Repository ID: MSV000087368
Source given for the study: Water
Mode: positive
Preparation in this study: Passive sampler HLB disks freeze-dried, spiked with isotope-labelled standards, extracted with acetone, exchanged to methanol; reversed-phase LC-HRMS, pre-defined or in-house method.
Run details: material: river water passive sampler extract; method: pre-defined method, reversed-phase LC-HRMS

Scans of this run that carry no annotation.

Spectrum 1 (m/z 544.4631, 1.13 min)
[[62.981, 164],[76.997, 143],[104.992, 898],[128.954, 1000],[140.068, 184],[164.921, 362],[186.995, 352],[206.046, 142],[246.924, 98],[268.999, 357]]

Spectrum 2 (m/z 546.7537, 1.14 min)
[[104.992, 763],[128.953, 171],[140.068, 52],[164.920, 56],[186.995, 446],[268.998, 1000],[270.002, 55],[292.959, 87],[433.004, 202],[515.007, 188]]

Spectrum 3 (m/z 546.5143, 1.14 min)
[[104.992, 999],[128.954, 275],[164.920, 82],[186.995, 592],[246.924, 53],[268.998, 1000],[270.002, 57],[292.959, 88],[433.004, 218],[515.007, 187]]

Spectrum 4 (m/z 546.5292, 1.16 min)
[[104.993, 926],[128.954, 134],[186.995, 591],[246.924, 41],[268.999, 1000],[270.002, 56],[292.960, 77],[351.001, 52],[433.004, 265],[515.007, 246]]

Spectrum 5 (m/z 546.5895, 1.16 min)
[[104.992, 435],[186.995, 366],[268.999, 1000],[270.002, 54],[351.001, 66],[433.004, 347],[515.007, 402],[516.011, 47]]

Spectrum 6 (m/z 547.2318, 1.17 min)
[[104.992, 884],[128.953, 84],[186.995, 566],[268.999, 1000],[270.002, 60],[292.959, 63],[351.001, 66],[433.004, 311],[515.007, 305]]

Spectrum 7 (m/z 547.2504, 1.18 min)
[[104.992, 401],[186.995, 358],[268.999, 1000],[270.002, 53],[351.001, 70],[433.004, 403],[515.007, 478],[516.010, 59]]

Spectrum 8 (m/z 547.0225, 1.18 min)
[[104.992, 837],[128.953, 53],[186.995, 522],[268.999, 1000],[270.002, 53],[292.959, 43],[351.001, 66],[433.004, 335],[515.007, 329]]

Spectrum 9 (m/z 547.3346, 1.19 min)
[[104.992, 396],[186.996, 341],[268.999, 1000],[270.002, 58],[351.001, 73],[433.004, 406],[515.007, 496],[516.011, 59]]

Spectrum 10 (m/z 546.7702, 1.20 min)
[[104.992, 400],[186.995, 344],[268.999, 1000],[270.002, 54],[351.001, 69],[433.004, 404],[515.007, 501],[516.010, 57]]

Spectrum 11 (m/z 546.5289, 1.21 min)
[[104.992, 820],[128.953, 51],[186.995, 523],[268.999, 1000],[270.002, 59],[292.959, 48],[351.001, 64],[433.004, 336],[515.007, 330]]

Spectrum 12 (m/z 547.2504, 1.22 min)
[[104.992, 385],[186.996, 335],[268.999, 1000],[270.002, 56],[351.001, 68],[433.004, 415],[515.007, 500],[516.010, 59]]

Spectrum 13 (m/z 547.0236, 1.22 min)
[[104.993, 774],[128.954, 53],[186.996, 506],[268.999, 1000],[270.002, 57],[292.960, 41],[351.002, 65],[433.004, 340],[515.007, 341],[516.011, 41]]

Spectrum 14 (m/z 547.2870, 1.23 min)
[[104.992, 392],[186.996, 347],[268.999, 1000],[270.002, 55],[351.002, 72],[433.004, 409],[434.007, 43],[515.007, 520],[516.011, 60]]

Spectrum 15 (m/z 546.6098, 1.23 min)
[[104.992, 766],[186.995, 498],[268.999, 1000],[270.002, 58],[351.001, 73],[433.004, 348],[515.007, 366],[516.011, 43]]

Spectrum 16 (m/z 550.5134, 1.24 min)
[[104.992, 410],[186.996, 335],[268.999, 1000],[270.002, 58],[351.001, 74],[433.004, 406],[434.007, 40],[515.007, 533],[516.011, 63]]

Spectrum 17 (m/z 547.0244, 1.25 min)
[[104.993, 769],[186.996, 487],[268.999, 1000],[270.002, 57],[351.001, 67],[433.005, 355],[515.008, 374],[516.010, 42]]

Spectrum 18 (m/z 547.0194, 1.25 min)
[[104.992, 391],[186.996, 344],[268.999, 1000],[270.002, 54],[351.002, 74],[433.004, 402],[515.007, 503],[516.011, 59]]

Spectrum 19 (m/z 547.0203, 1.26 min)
[[104.993, 786],[128.954, 42],[186.996, 511],[268.999, 1000],[270.002, 54],[351.001, 69],[433.004, 361],[515.007, 358],[516.011, 43]]

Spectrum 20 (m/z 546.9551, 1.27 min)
[[104.993, 415],[186.995, 339],[268.999, 1000],[270.002, 55],[351.001, 73],[433.004, 417],[515.007, 525],[516.011, 64]]

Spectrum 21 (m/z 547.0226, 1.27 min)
[[104.992, 772],[186.995, 491],[268.999, 1000],[270.002, 60],[351.001, 73],[433.004, 371],[515.007, 385],[516.010, 47]]

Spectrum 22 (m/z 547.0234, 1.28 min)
[[104.993, 426],[186.995, 353],[268.999, 1000],[270.002, 57],[351.002, 71],[433.004, 408],[434.007, 42],[515.007, 531],[516.010, 58]]

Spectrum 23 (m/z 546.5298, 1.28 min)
[[104.992, 817],[186.995, 490],[268.999, 1000],[270.002, 58],[351.001, 68],[433.005, 370],[515.007, 399],[516.011, 47]]

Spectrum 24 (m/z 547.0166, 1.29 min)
[[104.992, 455],[186.996, 345],[268.999, 1000],[270.002, 57],[351.001, 71],[433.004, 407],[434.007, 40],[515.007, 524],[516.011, 60]]

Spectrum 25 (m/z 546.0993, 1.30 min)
[[104.992, 806],[186.995, 521],[268.998, 1000],[270.002, 52],[351.001, 76],[433.004, 371],[515.007, 404],[516.011, 46]]

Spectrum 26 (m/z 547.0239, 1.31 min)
[[104.992, 462],[186.996, 371],[268.998, 1000],[270.002, 51],[351.001, 69],[433.004, 406],[434.007, 42],[515.007, 524],[516.010, 61]]

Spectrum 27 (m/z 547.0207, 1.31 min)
[[104.992, 835],[186.995, 512],[268.999, 1000],[270.002, 54],[351.001, 75],[433.004, 379],[515.007, 403],[516.010, 48]]

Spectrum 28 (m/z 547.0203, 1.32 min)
[[104.993, 440],[186.996, 356],[268.999, 1000],[270.002, 56],[351.001, 68],[433.005, 413],[515.007, 517],[516.010, 62]]

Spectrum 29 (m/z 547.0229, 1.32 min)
[[104.992, 795],[186.996, 507],[268.999, 1000],[270.002, 56],[284.972, 40],[351.002, 70],[433.004, 366],[515.007, 380],[516.010, 42]]

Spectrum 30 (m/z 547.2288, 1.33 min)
[[104.993, 412],[186.996, 357],[268.999, 1000],[270.002, 56],[284.972, 54],[351.001, 70],[433.005, 382],[515.007, 467],[516.011, 55]]

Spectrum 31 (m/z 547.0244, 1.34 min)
[[104.993, 935],[128.954, 96],[186.996, 571],[268.999, 1000],[270.002, 61],[284.973, 70],[292.960, 73],[351.002, 66],[433.005, 315],[515.008, 303]]

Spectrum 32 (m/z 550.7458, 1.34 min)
[[104.993, 483],[128.954, 59],[186.996, 383],[268.999, 1000],[270.002, 57],[284.973, 69],[292.960, 53],[351.002, 61],[433.005, 327],[515.008, 366]]

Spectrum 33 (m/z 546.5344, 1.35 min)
[[104.993, 1000],[128.954, 224],[186.996, 614],[268.999, 949],[270.002, 56],[284.973, 74],[292.960, 108],[351.002, 52],[433.005, 244],[515.008, 220]]

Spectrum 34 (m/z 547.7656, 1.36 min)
[[104.993, 540],[128.954, 111],[186.996, 416],[268.999, 1000],[270.002, 55],[284.973, 54],[292.960, 86],[351.002, 50],[433.005, 248],[515.008, 255]]

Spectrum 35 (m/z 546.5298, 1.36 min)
[[104.993, 1000],[128.954, 350],[164.921, 70],[186.996, 603],[268.999, 906],[270.002, 51],[284.973, 62],[292.960, 121],[433.005, 185],[515.008, 163]]

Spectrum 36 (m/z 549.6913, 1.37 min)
[[104.992, 594],[128.954, 167],[186.996, 430],[268.999, 1000],[270.002, 55],[284.973, 46],[292.960, 108],[351.002, 48],[433.005, 208],[515.008, 205]]

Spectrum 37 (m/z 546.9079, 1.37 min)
[[64.977, 57],[104.993, 1000],[128.954, 493],[164.920, 89],[186.996, 577],[246.924, 59],[268.999, 868],[292.960, 122],[433.005, 152],[515.008, 132]]

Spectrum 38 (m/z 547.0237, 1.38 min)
[[104.993, 691],[128.954, 251],[164.920, 50],[186.996, 446],[228.984, 40],[268.999, 1000],[270.002, 61],[292.960, 135],[433.005, 185],[515.008, 168]]

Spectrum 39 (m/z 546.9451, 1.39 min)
[[64.977, 65],[104.992, 1000],[128.954, 634],[164.920, 116],[186.996, 549],[246.924, 61],[268.999, 781],[292.960, 113],[433.005, 122],[515.007, 110]]

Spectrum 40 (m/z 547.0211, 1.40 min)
[[104.993, 820],[128.954, 380],[164.921, 76],[186.996, 468],[228.984, 49],[268.999, 1000],[270.002, 58],[292.960, 150],[433.005, 165],[515.008, 153]]

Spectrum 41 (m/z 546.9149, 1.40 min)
[[64.977, 71],[104.992, 1000],[128.954, 811],[164.921, 136],[186.996, 503],[246.924, 69],[268.999, 688],[292.960, 111],[433.004, 101],[515.008, 86]]

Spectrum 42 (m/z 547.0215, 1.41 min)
[[104.993, 960],[128.954, 542],[164.921, 112],[186.996, 531],[228.984, 60],[268.999, 1000],[270.002, 61],[292.960, 183],[433.005, 165],[515.007, 141]]

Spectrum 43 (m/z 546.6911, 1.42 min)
[[62.982, 57],[104.993, 1000],[128.954, 661],[164.920, 138],[186.996, 471],[228.984, 56],[268.999, 884],[292.960, 178],[433.004, 141],[515.007, 114]]

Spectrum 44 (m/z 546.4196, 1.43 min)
[[62.982, 63],[104.993, 1000],[128.954, 761],[164.920, 178],[186.996, 457],[246.924, 64],[268.999, 727],[292.959, 173],[433.004, 108],[515.007, 92]]

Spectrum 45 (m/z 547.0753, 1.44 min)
[[62.981, 42],[64.977, 89],[104.992, 627],[128.954, 1000],[164.920, 170],[186.995, 241],[246.924, 44],[268.999, 230],[292.959, 56],[306.852, 43]]

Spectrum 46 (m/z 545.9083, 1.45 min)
[[62.981, 81],[64.977, 56],[104.992, 1000],[121.051, 70],[128.954, 814],[164.920, 204],[186.996, 396],[268.999, 546],[292.960, 165],[433.004, 66]]

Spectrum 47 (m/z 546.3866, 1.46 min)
[[62.982, 88],[64.977, 69],[104.992, 1000],[121.051, 83],[128.954, 930],[164.920, 244],[186.995, 363],[246.924, 65],[268.998, 444],[292.959, 163]]

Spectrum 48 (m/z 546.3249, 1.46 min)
[[64.977, 85],[104.992, 363],[128.954, 1000],[164.920, 173],[186.995, 105],[268.998, 65]]

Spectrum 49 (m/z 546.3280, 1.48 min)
[[64.977, 75],[104.992, 310],[128.954, 1000],[164.920, 168],[186.995, 70],[268.998, 42]]

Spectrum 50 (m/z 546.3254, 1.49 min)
[[64.977, 76],[104.992, 276],[128.954, 1000],[164.920, 164],[186.995, 57],[306.852, 41]]

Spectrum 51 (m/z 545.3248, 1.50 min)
[[62.982, 82],[64.977, 76],[104.993, 771],[121.051, 89],[128.954, 1000],[164.920, 258],[186.995, 204],[268.999, 208],[292.960, 107],[306.852, 70]]

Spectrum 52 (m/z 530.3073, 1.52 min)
[[64.977, 78],[104.992, 202],[128.954, 1000],[164.920, 173]]

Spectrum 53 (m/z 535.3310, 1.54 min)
[[58.065, 43],[64.977, 90],[104.992, 176],[128.954, 1000],[164.920, 163]]

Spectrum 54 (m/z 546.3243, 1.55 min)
[[58.065, 58],[64.977, 85],[104.992, 172],[128.954, 1000],[164.920, 176]]

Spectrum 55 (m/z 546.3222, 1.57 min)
[[58.065, 67],[64.977, 91],[104.992, 141],[128.954, 1000],[164.920, 182]]

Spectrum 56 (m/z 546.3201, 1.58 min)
[[58.065, 108],[64.977, 99],[104.992, 126],[128.954, 1000],[164.920, 168]]

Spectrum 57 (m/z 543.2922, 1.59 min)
[[58.065, 106],[64.977, 102],[67.029, 47],[104.992, 127],[128.954, 1000],[164.920, 176]]

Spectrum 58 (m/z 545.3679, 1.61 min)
[[58.065, 129],[64.977, 133],[104.992, 133],[128.954, 1000],[164.920, 157]]

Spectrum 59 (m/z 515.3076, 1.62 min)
[[58.065, 141],[64.977, 138],[104.992, 117],[128.954, 1000],[164.920, 167]]

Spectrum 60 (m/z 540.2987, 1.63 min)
[[58.065, 181],[64.977, 156],[67.029, 50],[104.992, 132],[128.954, 1000],[164.920, 157]]
